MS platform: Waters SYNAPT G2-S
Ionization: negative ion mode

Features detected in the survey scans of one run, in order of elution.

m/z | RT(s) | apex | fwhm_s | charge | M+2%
311.932 | 8 | 3.6e2 | 4 | - | -
664.794 | 8 | 3.2e2 | 25 | - | -
687.779 | 9 | 2.6e2 | 9 | - | -
512.876 | 9 | 2.5e2 | 12 | - | -
723.836 | 10 | 2.5e2 | 10 | - | -
502.898 | 11 | 7.2e2 | 12 | - | -
754.802 | 11 | 4.3e2 | 23 | - | -
864.822 | 11 | 3.4e2 | 17 | - | -
684.803 | 13 | 3.6e2 | 17 | - | -
874.769 | 13 | 2.7e2 | 15 | - | -
248.909 | 13 | 2.7e2 | 12 | - | -
412.861 | 13 | 2.6e2 | 12 | - | -
761.819 | 13 | 2.5e2 | 20 | - | -
86.976 | 14 | 2.7e2 | 30 | - | -
648.827 | 15 | 5.2e2 | 15 | - | -
616.822 | 16 | 3.5e2 | 15 | - | -
812.799 | 16 | 2.9e2 | 27 | - | -
156.894 | 16 | 2.7e2 | 11 | - | -
722.834 | 18 | 6.5e2 | 19 | - | -
634.797 | 18 | 3.9e2 | 20 | - | -
300.909 | 18 | 3.7e2 | 22 | - | -
170.944 | 19 | 3.4e2 | 29 | - | -
624.863 | 19 | 2.6e2 | 12 | - | -
838.769 | 20 | 3.2e2 | 9 | - | -
596.835 | 20 | 3.0e2 | 10 | - | -
658.833 | 20 | 2.4e2 | 12 | - | -
210.950 | 21 | 4.0e2 | 21 | - | -
329.874 | 21 | 2.8e2 | 13 | - | -
697.802 | 21 | 2.6e2 | 16 | - | -
734.799 | 21 | 2.6e2 | 11 | - | -
497.819 | 21 | 2.4e2 | 7 | - | -
632.826 | 22 | 4.0e2 | 16 | - | -
890.773 | 22 | 3.9e2 | 24 | - | -
248.900 | 22 | 3.4e2 | 20 | - | -
836.746 | 22 | 2.7e2 | 13 | - | -
690.820 | 22 | 2.5e2 | 13 | - | -
245.894 | 22 | 2.5e2 | 8 | - | -
390.888 | 24 | 5.2e2 | 7 | - | -
254.907 | 24 | 3.7e2 | 8 | - | -
262.926 | 24 | 3.7e2 | 18 | - | -
